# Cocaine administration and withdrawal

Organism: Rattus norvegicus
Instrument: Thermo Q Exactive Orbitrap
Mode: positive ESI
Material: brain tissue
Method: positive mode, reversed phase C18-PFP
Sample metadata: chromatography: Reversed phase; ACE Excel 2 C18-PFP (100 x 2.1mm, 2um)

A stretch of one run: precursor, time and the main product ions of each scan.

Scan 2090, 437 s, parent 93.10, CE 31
{(57.06 9),(75.10 100)}

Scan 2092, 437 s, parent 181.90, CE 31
{(133.09 42),(134.14 100),(135.10 40),(136.15 5),(153.09 3),(154.14 10),(162.02 4),(163.22 15),(163.99 31),(165.05 3)}

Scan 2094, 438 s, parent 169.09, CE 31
{(107.12 7),(109.21 8),(121.99 3),(123.13 15),(125.11 2),(140.26 6),(141.15 46),(150.35 15),(151.11 100),(152.09 7)}

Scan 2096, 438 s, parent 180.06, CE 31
{(132.26 9),(133.15 61),(134.14 68),(135.15 16),(145.07 5),(150.97 31),(152.06 25),(161.21 19),(162.10 61),(163.05 100)}

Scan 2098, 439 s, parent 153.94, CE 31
{(93.13 4),(95.13 11),(107.11 10),(108.19 4),(109.21 15),(121.10 5),(125.05 8),(126.13 4),(135.09 43),(135.96 100)}

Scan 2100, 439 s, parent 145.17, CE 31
{(85.13 88),(86.19 6),(98.16 2),(99.11 20),(101.95 3),(103.11 5),(127.00 100)}

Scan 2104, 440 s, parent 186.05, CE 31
{(104.16 11),(110.12 55),(120.10 12),(139.14 18),(142.91 19),(157.07 15),(167.07 69),(168.25 42),(169.13 55),(170.01 100)}

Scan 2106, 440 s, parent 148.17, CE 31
{(88.12 6),(101.10 10),(102.20 44),(121.16 5),(129.10 41),(130.06 100),(131.12 6)}

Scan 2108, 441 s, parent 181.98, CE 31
{(133.14 51),(134.16 100),(135.14 42),(136.14 7),(153.25 3),(154.18 10),(161.98 3),(163.19 13),(164.00 32),(165.01 4)}

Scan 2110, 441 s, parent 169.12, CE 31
{(107.11 7),(109.11 9),(122.18 4),(123.14 16),(126.16 2),(140.10 5),(141.18 57),(150.23 12),(151.10 100),(152.07 6)}

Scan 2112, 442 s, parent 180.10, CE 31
{(132.10 8),(133.09 66),(134.12 76),(135.18 18),(145.10 6),(150.99 26),(152.14 27),(161.25 14),(162.07 66),(163.09 100)}

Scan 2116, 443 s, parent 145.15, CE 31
{(85.15 100),(86.21 6),(98.27 2),(99.10 17),(101.98 2),(103.21 5),(127.06 100)}

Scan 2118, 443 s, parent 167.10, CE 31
{(120.06 100),(121.10 95),(123.20 18),(124.14 10),(138.11 25),(139.10 49),(140.15 10),(148.18 20),(149.05 72),(150.18 13)}

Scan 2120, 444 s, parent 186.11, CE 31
{(110.09 55),(120.02 10),(123.20 12),(139.20 13),(143.00 16),(157.11 14),(167.05 65),(168.24 38),(169.08 49),(170.07 100)}

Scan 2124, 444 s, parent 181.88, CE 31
{(133.11 50),(134.14 100),(135.13 44),(136.18 5),(149.01 3),(153.02 4),(154.16 9),(162.01 4),(163.09 11),(163.98 27)}

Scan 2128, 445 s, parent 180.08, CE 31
{(132.04 6),(133.10 64),(134.14 56),(135.10 14),(138.16 4),(151.04 30),(152.08 29),(161.06 15),(162.06 47),(163.04 100)}

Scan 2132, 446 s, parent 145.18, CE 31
{(85.13 100),(86.19 7),(99.12 15),(103.17 6),(127.07 82)}

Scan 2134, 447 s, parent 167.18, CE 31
{(107.09 14),(120.09 73),(121.17 100),(123.18 14),(125.11 13),(138.11 21),(139.08 48),(148.23 16),(149.06 91),(150.17 25)}

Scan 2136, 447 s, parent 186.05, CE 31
{(110.08 58),(120.11 13),(123.19 12),(139.08 16),(143.08 16),(157.09 18),(167.02 78),(168.07 39),(169.02 59),(170.00 100)}

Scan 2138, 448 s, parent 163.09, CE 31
{(89.13 31),(101.01 7),(107.08 100),(117.06 14),(131.03 7),(132.03 24),(133.93 17),(144.01 8),(145.05 21),(146.07 10)}

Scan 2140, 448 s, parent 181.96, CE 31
{(133.17 50),(134.13 100),(135.14 42),(136.10 7),(149.04 4),(153.08 3),(154.15 10),(161.99 3),(163.08 9),(163.99 22)}

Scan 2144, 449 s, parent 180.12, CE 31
{(132.19 6),(133.14 56),(134.14 60),(135.19 16),(145.03 5),(151.02 19),(152.08 25),(161.09 11),(162.00 44),(163.11 100)}

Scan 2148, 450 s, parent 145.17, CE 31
{(85.12 100),(86.18 7),(99.09 12),(103.20 5),(127.03 79)}
